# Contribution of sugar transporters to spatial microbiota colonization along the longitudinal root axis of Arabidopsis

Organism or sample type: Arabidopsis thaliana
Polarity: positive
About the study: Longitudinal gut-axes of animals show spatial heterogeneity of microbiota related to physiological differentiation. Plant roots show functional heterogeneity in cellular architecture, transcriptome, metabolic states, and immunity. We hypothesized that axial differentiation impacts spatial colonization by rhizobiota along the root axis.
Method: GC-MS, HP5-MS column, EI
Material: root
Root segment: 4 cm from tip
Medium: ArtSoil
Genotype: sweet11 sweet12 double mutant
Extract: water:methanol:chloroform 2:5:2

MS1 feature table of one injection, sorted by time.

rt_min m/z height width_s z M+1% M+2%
13.56 116.0 5.4e3 2 - - -
13.56 115.0 5.4e3 2 - - -
13.56 362.2 4.8e3 2 1 25 14
13.56 132.0 4.5e3 2 - - -
13.56 72.1 4.0e3 3 - - -
13.56 83.0 3.8e3 3 - - -
13.56 228.1 3.4e3 2 - - -
13.56 344.1 3.4e3 2 - - -
13.56 173.1 3.4e3 2 - - -
13.56 216.1 3.1e3 2 - - -
13.56 84.0 2.8e3 3 - - -
13.56 113.0 2.6e3 3 - - -
13.56 258.1 2.5e3 2 - - -
13.56 272.0 2.3e3 2 - - -
13.56 172.0 1.8e3 2 - - -
13.56 144.0 1.8e3 3 - - -
13.56 159.0 1.7e3 2 - - -
13.56 244.1 3.2e3 2 - - -
13.56 291.1 2.6e3 2 - - -
13.56 154.1 2.5e3 3 - - -
13.56 150.0 1.7e3 3 - - -
13.57 133.0 9.4e3 3 - - -
13.57 231.1 2.6e3 3 - - -
13.57 305.1 9.6e3 1 1 31 17
13.57 191.1 9.4e3 2 1 23 17
13.57 257.1 7.7e3 2 - - -
13.57 169.0 4.0e3 2 - - -
13.57 243.0 3.8e3 2 - - -
13.57 143.0 3.1e3 2 - - -
13.57 345.1 2.4e3 2 - - -
13.57 163.0 1.8e3 2 - - -
13.58 450.2 1.6e4 1 1 37 21
13.58 255.0 2.0e3 2 - - -
13.58 318.1 1.9e3 2 - - -
13.58 331.0 3.3e3 2 - - -
13.58 346.1 1.8e3 3 - - -
13.58 253.0 6.9e3 2 - - -
13.58 97.0 2.4e3 3 - - -
13.58 110.0 1.7e3 2 - - -
13.59 96.0 2.7e3 2 - - -
13.59 253.9 2.1e3 2 - - -
13.59 309.1 7.9e3 1 1 23 13
13.62 292.1 6.7e3 2 1 34 16
13.62 333.1 1.7e3 2 1 30 19
13.64 247.1 2.1e3 2 - - -
13.65 99.0 2.3e3 2 - - -
13.66 113.0 2.1e3 2 - - -
13.66 71.1 6.5e3 2 - - -
13.66 85.1 5.5e3 2 - - -
13.68 129.0 4.6e3 2 - - -
13.68 104.0 1.9e3 2 - - -
13.68 317.2 9.0e3 2 1 33 18
13.68 201.1 6.1e3 2 1 22 -
13.68 221.0 4.2e3 2 1 20 17
13.68 204.1 4.0e3 2 - - -
13.68 152.0 3.3e3 2 - - -
13.68 107.0 2.0e3 3 - - -
13.68 135.0 2.0e3 2 - - -
13.68 83.0 1.9e3 4 - - -
13.69 295.1 1.6e4 1 1 31 11
13.69 251.0 2.9e3 2 1 29 -
13.69 111.0 1.7e3 3 - - -
13.69 247.1 2.4e3 2 1 25 23
13.70 257.1 3.8e3 2 1 28 -
13.70 188.1 2.9e3 2 - - -
13.70 299.0 2.3e3 2 1 30 -
13.75 292.1 5.6e3 2 1 30 19
13.76 146.0 1.8e3 3 - - -
13.79 204.0 1.8e3 2 - - -
13.82 121.0 1.7e3 2 - - -
13.83 214.0 1.8e3 2 - - -
13.84 128.0 4.6e3 2 - - -
13.84 244.1 3.5e3 2 - - -
13.84 258.1 2.2e3 2 1 28 22
13.85 334.2 7.8e3 2 1 31 15
13.87 204.1 6.5e3 2 - - -
13.87 86.0 1.7e3 2 - - -
13.88 110.1 3.5e3 2 - - -
13.88 97.0 3.2e3 2 - - -
13.88 122.0 2.6e3 2 - - -
13.88 136.0 2.1e3 1 - - -
13.88 166.1 3.8e3 1 1 19 -
13.88 96.0 3.5e3 2 - - -
13.88 82.0 3.1e3 1 - - -
13.88 124.0 2.2e3 2 - - -
13.88 83.1 2.1e3 2 - - -
13.88 95.0 2.0e3 2 - - -
13.88 70.0 1.7e3 2 - - -
13.89 265.0 4.1e3 2 - - -
13.89 145.0 2.4e3 2 - - -
13.89 81.0 1.8e3 2 - - -
13.89 155.0 1.8e3 3 - - -
13.89 67.0 1.7e3 3 - - -
13.89 222.1 1.6e4 2 - - -
13.89 295.1 1.1e4 2 1 32 21
13.89 267.0 1.1e4 2 1 26 20
13.89 475.0 8.8e3 1 1 42 -
13.89 325.0 8.8e3 2 1 36 -
13.89 459.0 8.3e3 2 1 45 -
13.89 223.0 7.7e3 2 - - -
13.89 326.9 6.6e3 2 1 28 20
13.89 133.0 5.3e3 2 - - -
13.89 191.0 4.5e3 2 - - -
13.89 205.0 4.0e3 2 - - -
13.89 489.1 3.5e3 2 - - -
13.89 461.0 3.1e3 2 1 33 16
13.89 477.0 2.8e3 2 1 37 15
13.89 384.9 2.7e3 1 1 39 -
13.89 279.0 2.7e3 2 1 31 -
13.89 193.0 2.5e3 2 - - -
13.89 248.9 2.4e3 2 - - -
13.89 339.0 2.4e3 2 - - -
13.89 399.0 2.3e3 2 - - -
13.89 250.9 2.2e3 1 1 20 -
13.89 87.0 2.1e3 2 - - -
13.89 416.0 2.0e3 1 - - -
13.89 415.0 4.2e3 2 - - -
13.89 413.0 2.8e3 2 - - -
13.89 224.1 2.2e3 3 - - -
13.89 490.1 2.1e3 2 - - -
13.89 386.9 2.0e3 2 1 30 15
13.92 118.0 3.2e3 2 - - -
13.93 299.0 2.3e3 2 1 31 -
13.96 192.9 1.9e3 3 - - -
13.97 191.0 6.5e3 2 - - -
13.97 205.1 3.4e3 2 - - -
13.97 146.1 2.4e3 4 - - -
13.97 174.0 2.0e3 2 - - -
13.97 192.0 1.7e3 2 - - -
13.97 206.0 1.7e3 2 - - -
13.97 204.1 1.3e4 2 - - -
13.97 142.0 3.1e3 3 - - -
13.98 217.0 4.7e3 4 - - -
13.98 221.0 8.9e3 2 1 26 15
13.98 281.0 3.4e3 2 1 28 29
13.99 295.0 1.9e3 2 1 30 26
13.99 157.1 3.7e3 2 - - -
13.99 256.1 2.7e3 2 - - -
14.00 117.0 3.9e3 3 - - -
14.00 292.1 2.0e3 2 - - -
14.01 305.1 4.3e3 2 1 31 18
14.01 183.0 4.3e3 2 - - -
14.01 231.0 2.8e3 2 1 26 22
14.01 333.1 2.6e3 2 1 32 -
14.01 347.1 1.3e4 2 1 32 21
14.01 375.1 1.2e4 2 1 33 20
14.01 363.1 1.2e4 2 1 29 15
14.01 211.0 6.5e3 2 1 21 22
14.01 133.0 5.3e3 3 - - -
14.01 129.0 4.0e3 2 - - -
14.01 143.0 1.9e3 4 - - -
14.01 67.0 1.9e3 2 - - -
14.01 285.0 1.8e3 2 - - -
14.01 319.1 1.7e3 2 1 36 -
14.01 465.2 5.5e3 2 1 43 25
14.01 257.0 4.3e3 2 - - -
14.01 115.0 1.9e3 4 - - -
14.01 119.0 1.8e3 2 - - -
14.01 184.0 1.7e3 4 - - -
14.04 295.0 2.1e3 2 1 30 19
14.08 132.0 1.5e4 2 - - -
14.08 129.0 1.2e4 2 - - -
14.08 258.2 8.9e3 2 1 26 11
14.08 201.1 3.4e3 2 - - -
14.08 300.2 2.2e3 2 1 33 -
14.08 241.2 2.1e3 2 - - -
14.08 95.0 1.9e3 2 - - -
14.08 160.0 1.7e3 2 - - -
14.09 145.0 8.0e3 2 - - -
14.09 146.1 3.1e3 5 - - -
14.09 257.1 2.6e3 2 - - -
14.09 116.0 2.2e3 4 - - -
14.09 159.0 1.9e3 2 - - -
14.09 204.0 1.9e3 3 - - -
14.09 81.0 1.8e3 3 - - -
14.09 89.0 1.8e3 4 - - -
14.10 217.1 7.9e3 2 - - -
14.10 195.0 3.2e3 2 - - -
14.10 218.0 2.3e3 3 - - -
14.10 224.1 1.4e4 2 1 22 7
14.10 189.0 1.8e3 4 - - -
14.10 192.0 1.7e3 2 - - -
14.11 209.1 1.5e4 2 - - -
14.11 194.1 4.7e3 2 - - -
14.11 119.0 4.3e3 3 - - -
14.11 191.0 3.1e3 3 - - -
14.11 178.0 2.9e3 2 - - -
14.11 115.0 2.3e3 3 - - -
14.11 179.1 3.9e3 2 - - -
14.11 193.0 2.6e3 2 - - -
14.11 91.0 2.4e3 3 - - -
14.11 210.1 9.0e3 2 1 21 9
14.11 96.0 2.0e3 4 - - -
14.11 83.0 1.8e3 4 - - -
14.11 180.0 1.7e3 2 - - -
14.12 292.1 3.6e3 2 - - -
14.12 169.1 3.3e3 2 - - -
14.12 97.0 2.6e3 4 - - -
14.12 155.0 2.3e3 2 - - -
14.12 236.1 1.9e3 2 - - -
14.12 113.0 1.7e3 3 - - -
14.12 333.1 3.5e3 2 1 30 23
14.12 219.1 1.9e3 3 - - -
14.17 263.0 1.7e3 1 1 17 -
14.19 71.0 2.7e3 2 - - -
14.19 85.0 2.2e3 2 - - -
14.20 174.0 2.3e3 2 - - -
14.26 221.0 2.5e3 2 - - -
14.28 204.1 3.1e3 2 - - -
14.28 116.0 2.9e3 3 - - -
14.28 129.0 1.3e4 2 - - -
14.28 246.1 8.0e3 2 - - -
14.28 117.0 6.6e3 2 - - -
14.28 89.0 5.4e3 2 - - -
14.28 189.0 3.6e3 2 - - -
14.28 191.0 3.2e3 3 - - -
14.28 172.1 2.4e3 2 - - -
14.28 288.1 1.8e3 2 - - -
14.29 290.1 1.2e4 2 1 24 12
14.29 133.0 8.7e3 2 - - -
14.29 103.0 6.2e3 3 - - -
14.29 231.0 5.9e3 2 - - -
14.29 217.1 5.4e3 3 - - -
14.29 143.0 4.4e3 3 - - -
14.29 247.1 3.8e3 2 1 29 -
14.29 101.0 3.7e3 2 - - -
14.29 176.0 3.1e3 2 - - -
14.29 72.1 2.8e3 3 - - -
14.29 205.0 2.6e3 3 - - -
14.29 156.1 2.6e3 2 - - -
14.29 264.0 2.4e3 1 - - -
14.29 218.1 2.3e3 4 - - -
14.29 257.0 1.8e3 2 - - -
14.29 230.0 1.7e3 2 - - -
14.29 244.0 1.7e3 2 - - -
14.29 232.0 1.7e3 2 - - -
14.29 188.0 1.8e3 3 - - -
14.33 210.9 3.0e3 2 - - -
14.34 308.1 1.0e4 2 1 26 8
14.34 292.2 1.9e3 2 - - -
14.36 264.1 9.9e3 2 - - -
14.37 279.1 2.6e3 3 - - -
14.39 267.0 3.6e3 2 - - -
14.39 356.0 2.9e3 1 - - -
14.39 369.1 1.3e4 1 1 41 26
14.39 355.0 6.5e3 2 - - -
14.39 341.0 4.9e3 2 1 35 -
14.39 401.0 3.8e3 2 1 38 -
14.39 205.0 3.3e3 2 - - -
14.39 415.0 3.0e3 2 1 38 -
14.39 265.0 3.0e3 4 - - -
14.39 242.0 2.7e3 2 - - -
14.39 219.0 2.1e3 2 - - -
14.39 357.1 1.9e3 1 1 25 -
14.39 145.0 1.9e3 3 - - -
14.39 429.1 1.7e3 1 1 42 -
14.39 191.0 3.2e3 3 - - -
14.39 335.1 2.3e3 2 1 29 27
14.41 204.0 2.5e3 2 - - -
14.43 156.0 4.4e3 2 - - -
14.43 253.0 1.7e3 2 - - -
14.43 249.0 2.4e3 2 1 22 -
14.43 343.0 2.0e3 2 - - -
14.43 327.0 7.4e3 2 1 35 22
14.43 405.1 6.3e3 2 1 39 19
14.44 129.0 8.6e3 2 - - -
14.44 228.1 1.5e4 2 1 21 7
14.44 213.1 7.0e3 2 1 19 -
14.47 110.0 1.7e3 2 - - -
14.48 179.0 2.3e3 2 - - -
14.48 204.0 2.3e3 2 - - -
14.48 113.0 1.8e3 3 - - -
14.48 71.1 4.9e3 2 - - -
14.48 85.1 4.7e3 2 - - -
14.48 221.0 2.1e3 3 - - -
14.48 99.1 2.0e3 2 - - -
14.48 331.1 1.8e3 2 - - -
14.50 245.0 3.2e3 2 - - -
14.50 173.0 1.0e4 2 1 18 10
14.50 157.0 8.0e3 2 1 18 -
14.50 316.1 5.4e3 2 1 31 17
14.51 246.1 1.8e3 2 - - -
14.53 277.1 1.8e3 2 - - -
14.53 103.0 9.7e3 2 1 12 -
14.54 307.1 8.3e3 2 1 30 19
14.54 335.1 2.3e3 2 - - -
14.58 275.1 9.4e3 2 1 23 27
14.58 219.1 6.5e3 2 - - -
14.59 205.1 1.4e4 2 1 23 -
14.59 292.1 6.8e3 2 1 34 18
14.59 247.1 6.2e3 2 1 25 13
14.59 129.0 5.8e3 2 - - -
14.59 305.1 5.2e3 2 - - -
14.59 220.1 3.6e3 2 - - -
14.59 89.0 2.7e3 2 - - -
14.59 365.1 2.1e3 2 - - -
14.59 103.0 8.5e3 4 - - -
14.59 133.0 7.8e3 2 - - -
14.59 157.0 7.0e3 2 - - -
14.59 117.0 6.9e3 2 - - -
14.59 229.0 2.6e3 2 - - -
14.59 299.1 2.2e3 2 1 34 -
14.59 306.1 2.1e3 2 - - -
14.59 145.0 2.0e3 2 - - -
14.59 261.1 1.7e4 2 1 31 16
14.59 204.0 6.1e3 2 - - -
14.59 72.1 6.1e3 2 - - -
14.59 116.0 5.6e3 2 - - -
14.59 191.0 5.0e3 2 1 21 -
14.59 101.0 5.0e3 2 - - -
14.59 319.1 4.1e3 2 - - -
14.59 143.0 3.9e3 3 - - -
14.59 159.0 3.9e3 2 - - -
14.59 203.1 3.6e3 2 - - -
14.59 246.1 3.2e3 2 - - -
14.59 335.1 2.7e3 2 1 25 13
14.59 215.1 2.5e3 2 - - -
14.59 221.0 2.4e3 4 - - -
14.59 231.1 2.3e3 2 - - -
14.59 135.0 1.9e3 3 - - -
14.59 200.0 1.8e3 2 - - -
14.60 171.0 1.6e4 2 - - -
14.60 316.1 1.5e4 2 - - -
14.60 146.0 1.3e4 2 - - -
14.60 357.1 1.2e4 1 1 37 25
14.60 173.0 1.1e4 2 - - -
14.60 330.1 9.4e3 2 - - -
14.60 356.1 9.3e3 2 - - -
14.60 245.1 8.9e3 2 - - -
14.60 130.0 8.3e3 2 - - -
14.60 190.1 7.6e3 1 - - -
14.60 172.0 7.2e3 2 - - -
14.60 258.1 7.0e3 2 - - -
14.60 174.0 6.6e3 2 - - -
14.60 317.1 5.6e3 2 - - -
14.60 132.0 5.5e3 2 - - -
14.60 259.1 4.9e3 2 - - -
14.60 99.0 4.8e3 2 - - -
14.60 102.0 3.9e3 2 - - -
14.60 158.0 3.2e3 2 - - -
14.60 242.0 3.1e3 2 - - -
14.60 288.1 2.7e3 2 - - -
14.60 260.0 2.6e3 2 - - -
14.60 315.1 2.5e3 1 - - -
14.60 302.1 2.4e3 1 - - -
14.60 230.0 2.1e3 2 - - -
14.60 257.1 2.1e3 2 - - -
14.60 70.0 2.0e3 3 - - -
14.60 303.1 1.8e3 1 - - -
14.60 216.1 1.7e3 2 - - -
14.60 199.0 1.7e3 2 - - -
14.60 155.0 1.7e3 2 - - -
14.60 202.1 5.3e3 2 - - -
14.60 115.0 3.5e3 2 - - -
14.60 186.0 2.8e3 2 - - -
14.60 318.1 2.7e3 2 - - -
14.60 175.0 2.3e3 2 - - -
14.60 86.0 2.3e3 2 - - -
14.60 84.0 2.3e3 3 - - -
14.60 329.1 2.0e3 2 - - -
14.61 307.1 6.7e3 3 1 31 21
14.61 119.0 1.9e3 4 - - -
14.62 97.0 4.2e3 2 - - -
14.63 83.0 3.5e3 2 - - -
14.63 82.0 2.8e3 2 - - -
14.63 110.0 2.2e3 2 - - -
14.63 96.0 3.1e3 2 - - -
14.64 518.3 1.2e4 2 1 50 26
14.64 428.2 8.0e3 2 - - -
14.64 429.2 3.9e3 2 - - -
14.64 403.1 2.4e3 2 - - -
14.64 430.1 2.0e3 2 - - -
14.64 430.2 2.2e3 1 - - -
14.64 503.2 2.0e3 2 - - -
14.66 299.2 2.7e3 2 1 31 -
14.68 191.1 1.3e4 2 1 21 14
14.70 295.1 2.1e3 2 1 31 -
14.75 343.1 7.4e3 2 - - -
14.75 302.1 5.5e3 2 - - -
14.75 331.1 3.7e3 2 - - -
14.75 345.1 3.4e3 2 - - -
14.75 448.2 2.7e3 2 1 38 -
14.75 141.0 2.6e3 2 - - -
14.75 188.0 2.6e3 3 - - -
14.75 214.0 2.5e3 2 - - -
14.75 334.1 2.2e3 2 - - -
14.75 151.0 2.1e3 2 - - -
14.75 248.1 2.1e3 2 - - -
14.75 433.2 1.8e3 2 - - -
14.75 190.0 1.7e4 2 - - -
14.75 221.1 1.6e4 2 1 24 14
14.75 163.0 1.5e4 2 1 19 14
14.75 143.0 1.4e4 2 - - -
14.75 306.1 1.4e4 2 - - -
14.75 365.2 1.3e4 2 - - -
14.75 100.0 1.2e4 2 - - -
14.75 234.1 1.2e4 2 - - -
14.75 232.1 1.1e4 2 - - -
14.75 244.1 1.1e4 2 - - -
14.75 300.1 1.0e4 2 1 31 -
